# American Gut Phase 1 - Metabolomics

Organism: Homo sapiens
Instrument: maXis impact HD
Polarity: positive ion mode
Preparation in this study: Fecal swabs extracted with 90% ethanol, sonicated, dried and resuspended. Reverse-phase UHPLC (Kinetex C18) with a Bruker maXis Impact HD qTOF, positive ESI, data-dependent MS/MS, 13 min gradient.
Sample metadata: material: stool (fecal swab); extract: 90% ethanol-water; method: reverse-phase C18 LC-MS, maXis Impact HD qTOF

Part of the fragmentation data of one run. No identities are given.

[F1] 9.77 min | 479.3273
strong (>30%): 479.323
medium (5-30%): 98.986 101.071 124.935 227.203 311.140
weak (<5%): 104.919 267.184 276.037 336.980 411.231 422.256 476.412

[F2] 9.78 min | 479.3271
strong (>30%): 98.985 479.326
medium (5-30%): 311.137 435.383
weak (<5%): 133.076 173.990 182.977 226.034 227.126 267.173 288.939 329.150 357.231 476.970

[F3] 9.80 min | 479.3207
strong (>30%): 479.325
medium (5-30%): 98.985 142.092 435.356
weak (<5%): 86.061 99.989 124.938 125.079 238.234 311.129 411.143 437.368 464.026 477.260

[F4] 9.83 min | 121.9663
strong (>30%): 121.968 122.097
medium (5-30%): 121.076

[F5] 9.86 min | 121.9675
strong (>30%): 121.965 122.074 122.095
medium (5-30%): 121.078 121.939

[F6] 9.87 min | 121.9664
strong (>30%): 121.964 122.073 122.097
medium (5-30%): 121.930

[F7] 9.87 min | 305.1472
strong (>30%): 91.055 92.051 212.217 303.144
medium (5-30%): 87.978 147.016 168.036 210.908 258.000 263.111 289.172 303.102

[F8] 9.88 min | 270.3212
strong (>30%): 270.317
medium (5-30%): 85.103 109.077 113.072 189.119 230.142
weak (<5%): 155.991 158.095 186.098 228.121

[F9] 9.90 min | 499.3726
strong (>30%): 133.025 496.572 499.372
medium (5-30%): 89.063 98.986 140.068 255.258 268.090 284.196 457.343 480.010 496.830 497.230 497.570

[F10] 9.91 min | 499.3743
strong (>30%): 499.371
medium (5-30%): 82.946 133.022 202.988 226.956 317.187 361.862 444.804 457.346 459.011 496.298 496.397 496.572 497.262

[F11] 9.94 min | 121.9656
strong (>30%): 121.968
medium (5-30%): 95.061

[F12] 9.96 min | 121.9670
strong (>30%): 121.967 122.097
medium (5-30%): 121.940 122.072

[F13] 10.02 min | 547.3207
strong (>30%): 479.321 480.325
medium (5-30%): 114.066 190.054 217.043 285.113 298.349 311.133 400.048 478.440 479.196 481.330 544.428 545.343

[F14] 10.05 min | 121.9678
strong (>30%): 121.965 122.095
medium (5-30%): 120.990 121.039

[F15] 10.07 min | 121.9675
strong (>30%): 121.967
medium (5-30%): 95.062

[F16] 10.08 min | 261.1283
strong (>30%): 261.129
medium (5-30%): 90.977 174.944
weak (<5%): 87.977 94.063 147.079 158.970 160.084 166.101 203.118 215.152 219.095 259.116

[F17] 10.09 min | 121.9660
strong (>30%): 121.968
medium (5-30%): 122.072 122.097

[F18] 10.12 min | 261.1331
strong (>30%): 261.133
medium (5-30%): 90.978 126.031 137.033 176.078 190.026

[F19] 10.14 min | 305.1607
strong (>30%): 305.160
medium (5-30%): 92.058 168.037 190.020 258.140 303.140
weak (<5%): 91.051 174.015 186.073 212.235 216.087 227.156 251.155 302.898

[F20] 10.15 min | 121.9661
strong (>30%): 121.967 122.097
medium (5-30%): 121.067 122.062

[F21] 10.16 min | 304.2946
strong (>30%): 92.060 168.035 212.238 241.001
medium (5-30%): 113.059 128.955 170.031 181.104 188.959 190.019 257.996 286.122 302.092 302.314

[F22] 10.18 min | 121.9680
strong (>30%): 121.967
medium (5-30%): 120.083

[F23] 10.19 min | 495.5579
strong (>30%): 80.947 98.985 116.994 129.082 145.085 158.965 178.973 226.948 269.997 270.313 271.318 328.003 434.225 451.933

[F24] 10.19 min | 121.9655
strong (>30%): 121.966
medium (5-30%): 121.074 122.069 122.096

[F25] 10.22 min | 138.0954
strong (>30%): 80.044 96.058 96.084 98.070 123.067

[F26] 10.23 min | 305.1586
strong (>30%): 305.157
medium (5-30%): 91.052 168.036 189.132 190.019 212.236 303.135
weak (<5%): 167.116 245.179 258.005

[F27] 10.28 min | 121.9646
strong (>30%): 121.965
medium (5-30%): 83.061

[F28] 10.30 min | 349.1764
strong (>30%): 125.022 148.010 213.035 282.978 308.967 333.090 347.045

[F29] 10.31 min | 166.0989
strong (>30%): 124.087 166.098
medium (5-30%): 83.062 125.072
weak (<5%): 84.046 125.092

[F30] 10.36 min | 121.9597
strong (>30%): 121.966
medium (5-30%): 122.074
weak (<5%): 122.097

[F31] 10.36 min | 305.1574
strong (>30%): 305.156
medium (5-30%): 91.055 170.030 190.020 212.240 303.138 303.313
weak (<5%): 169.037 175.037 177.043 189.838 258.013 271.802 303.245

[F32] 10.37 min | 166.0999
strong (>30%): 124.087 166.098
medium (5-30%): 125.074
weak (<5%): 84.045 107.047 149.069

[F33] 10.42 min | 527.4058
strong (>30%): 525.289 527.403
medium (5-30%): 90.975 161.052 190.019 207.136 233.032 322.965 358.949 411.324 508.418 524.334 524.607 525.388

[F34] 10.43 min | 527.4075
strong (>30%): 525.285 527.402
medium (5-30%): 96.921 161.057 162.059 226.954 411.323 446.198 486.976 524.321 525.366
weak (<5%): 190.905 226.911 227.126

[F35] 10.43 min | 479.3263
strong (>30%): 479.321
medium (5-30%): 87.979 124.937 380.759 418.870
weak (<5%): 247.167 313.141 410.125 412.195 437.002 459.272 477.254

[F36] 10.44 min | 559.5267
strong (>30%): 219.179 233.017 270.957 307.003 457.245 515.316 538.419 556.579 557.419
medium (5-30%): 196.108 370.997 393.084 401.212 516.998

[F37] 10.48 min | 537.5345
strong (>30%): 282.282 537.527
medium (5-30%): 102.129 162.998 199.127 226.949 281.295 282.242 283.286 299.306 300.310 369.320 435.353 479.333

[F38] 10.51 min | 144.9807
strong (>30%): 121.967 144.983
medium (5-30%): 131.964
